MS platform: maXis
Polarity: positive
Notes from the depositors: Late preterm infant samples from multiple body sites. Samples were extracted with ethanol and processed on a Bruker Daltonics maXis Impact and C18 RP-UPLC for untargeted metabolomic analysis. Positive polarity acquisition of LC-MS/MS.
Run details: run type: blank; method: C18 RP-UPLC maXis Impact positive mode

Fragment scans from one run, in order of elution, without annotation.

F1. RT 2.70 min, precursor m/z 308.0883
major (above 50% of base peak): [124.0872 123.0792 204.0440 241.1080 148.0503 120.0444]
moderate (15-50%): [184.0068 136.0389 108.0455 213.1136]

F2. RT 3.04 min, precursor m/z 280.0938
major (above 50% of base peak): [124.0873 108.0454]
moderate (15-50%): [156.0112 204.0412 92.0507]
minor (below 15%): [213.1143 186.0319 105.0345 122.0699 215.0246]

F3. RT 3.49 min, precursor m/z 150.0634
major (above 50% of base peak): [105.0349]
moderate (15-50%): [95.0491 77.0399]
minor (below 15%): [106.0394 96.0529]

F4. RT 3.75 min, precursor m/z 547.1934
major (above 50% of base peak): [337.1047]
moderate (15-50%): [338.1086 233.0782]
minor (below 15%): [234.0806 339.1107]

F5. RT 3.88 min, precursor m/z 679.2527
major (above 50% of base peak): [365.1353]
moderate (15-50%): [366.1394 337.1055]
minor (below 15%): [333.0611 334.0629 338.1077 367.1397 385.0480 311.0771 335.0616]

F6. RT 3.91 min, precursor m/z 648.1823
major (above 50% of base peak): [337.1044 333.0628]
moderate (15-50%): [338.1082]
minor (below 15%): [334.0656 335.0621]

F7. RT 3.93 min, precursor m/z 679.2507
major (above 50% of base peak): [365.1353]
moderate (15-50%): [337.1052 366.1377]
minor (below 15%): [338.1065 367.1439 677.3629 333.0611 243.0960 391.0809]

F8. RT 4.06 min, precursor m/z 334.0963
major (above 50% of base peak): [149.0596]
moderate (15-50%): [105.0339]
minor (below 15%): [150.0629 215.0214 197.0118 179.0004]

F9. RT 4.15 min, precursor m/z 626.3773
major (above 50% of base peak): [623.0321]
moderate (15-50%): [624.0331]
minor (below 15%): [541.0084 622.0295 559.0215 540.0060 478.9918 477.9889]

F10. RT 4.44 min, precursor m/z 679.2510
major (above 50% of base peak): [365.1358 337.1054]
moderate (15-50%): [366.1392]
minor (below 15%): [338.1079 367.1427]

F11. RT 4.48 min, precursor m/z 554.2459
major (above 50% of base peak): [554.2458]
minor (below 15%): [536.2446 391.0891 337.1107 215.0250 267.0587 338.1070 407.0470]

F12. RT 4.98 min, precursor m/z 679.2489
major (above 50% of base peak): [365.1360 337.1045]
moderate (15-50%): [366.1388]
minor (below 15%): [338.1079 367.1400]

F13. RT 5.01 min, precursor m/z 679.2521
major (above 50% of base peak): [365.1359 337.1053]
moderate (15-50%): [366.1388]
minor (below 15%): [338.1071 367.1407]

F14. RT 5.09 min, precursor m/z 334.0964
major (above 50% of base peak): [149.0600]
moderate (15-50%): [105.0347]
minor (below 15%): [150.0639 215.0226 197.0111 106.0371 179.0001]

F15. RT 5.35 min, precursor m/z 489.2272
major (above 50% of base peak): [105.0707]
minor (below 15%): [249.1117 119.0493 106.0743 121.0647 83.0513 111.0445 129.0549]

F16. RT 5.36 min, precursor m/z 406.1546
major (above 50% of base peak): [105.0703 121.0650]
moderate (15-50%): [93.0704]
minor (below 15%): [153.0322 203.0225 106.0742 175.0439 166.0391 161.0115 129.0555]

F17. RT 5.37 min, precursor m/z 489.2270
major (above 50% of base peak): [105.0704]
minor (below 15%): [119.0491 249.1149 106.0734 121.0654 111.0447 215.0238 83.0509 131.0856 101.0723]

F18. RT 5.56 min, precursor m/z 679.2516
major (above 50% of base peak): [365.1356]
moderate (15-50%): [337.1045 366.1384]
minor (below 15%): [338.1079 367.1429 250.0669]

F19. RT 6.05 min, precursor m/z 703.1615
major (above 50% of base peak): [407.0564]
moderate (15-50%): [409.0539 408.0593 389.0473]
minor (below 15%): [149.0587 410.0557 285.0640 391.0424 267.0538 391.1531]

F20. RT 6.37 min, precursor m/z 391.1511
major (above 50% of base peak): [391.1516]
minor (below 15%): [215.0234 197.0125 179.0033 149.0615 105.0349 389.2505]

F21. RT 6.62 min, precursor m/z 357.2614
major (above 50% of base peak): [357.2616]
moderate (15-50%): [163.0760]
minor (below 15%): [355.2776 105.0331 179.0001]

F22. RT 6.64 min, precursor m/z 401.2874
major (above 50% of base peak): [401.2872]
minor (below 15%): [149.0602 215.0217 399.3125 197.0148 178.9982 267.0539 133.9729 283.2647 399.0750]

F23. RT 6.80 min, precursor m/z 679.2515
major (above 50% of base peak): [365.1358]
moderate (15-50%): [337.1045 366.1389]
minor (below 15%): [338.1075 367.1440]

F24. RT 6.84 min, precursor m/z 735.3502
major (above 50% of base peak): [421.2324]
moderate (15-50%): [419.1831 422.2383]
minor (below 15%): [321.1429 420.1877 337.1046 423.2480 322.1447]

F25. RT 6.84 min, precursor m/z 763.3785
major (above 50% of base peak): [421.2339]
moderate (15-50%): [419.1824 422.2338 365.1356]
minor (below 15%): [321.1462 420.1852 146.9822 184.0742 423.2399 366.1373]

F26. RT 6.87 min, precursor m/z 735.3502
major (above 50% of base peak): [421.2329]
moderate (15-50%): [419.1833 422.2363]
minor (below 15%): [321.1457 420.1852 337.1030 185.0744 437.0912 365.1346]

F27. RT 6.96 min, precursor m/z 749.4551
major (above 50% of base peak): [749.4490]
moderate (15-50%): [133.0880]
minor (below 15%): [247.2034 291.2308 89.0605 144.0762 746.9618 451.2401 177.1136 337.1035]

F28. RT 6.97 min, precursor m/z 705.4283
major (above 50% of base peak): [705.4276]
moderate (15-50%): [365.1349 407.0555]
minor (below 15%): [133.0853 409.0538 247.2039 389.0515 121.0642 102.0682 337.1060]

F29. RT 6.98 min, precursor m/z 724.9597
major (above 50% of base peak): [133.0881 89.0608 337.1047 291.2340]
moderate (15-50%): [247.2050 144.0783 451.2275 539.2933 273.2186]

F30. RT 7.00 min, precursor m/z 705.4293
major (above 50% of base peak): [705.4221]
moderate (15-50%): [365.1361 407.0585]
minor (below 15%): [133.0868 702.4178 409.0640 247.2073 702.9359 366.1307 166.0893]
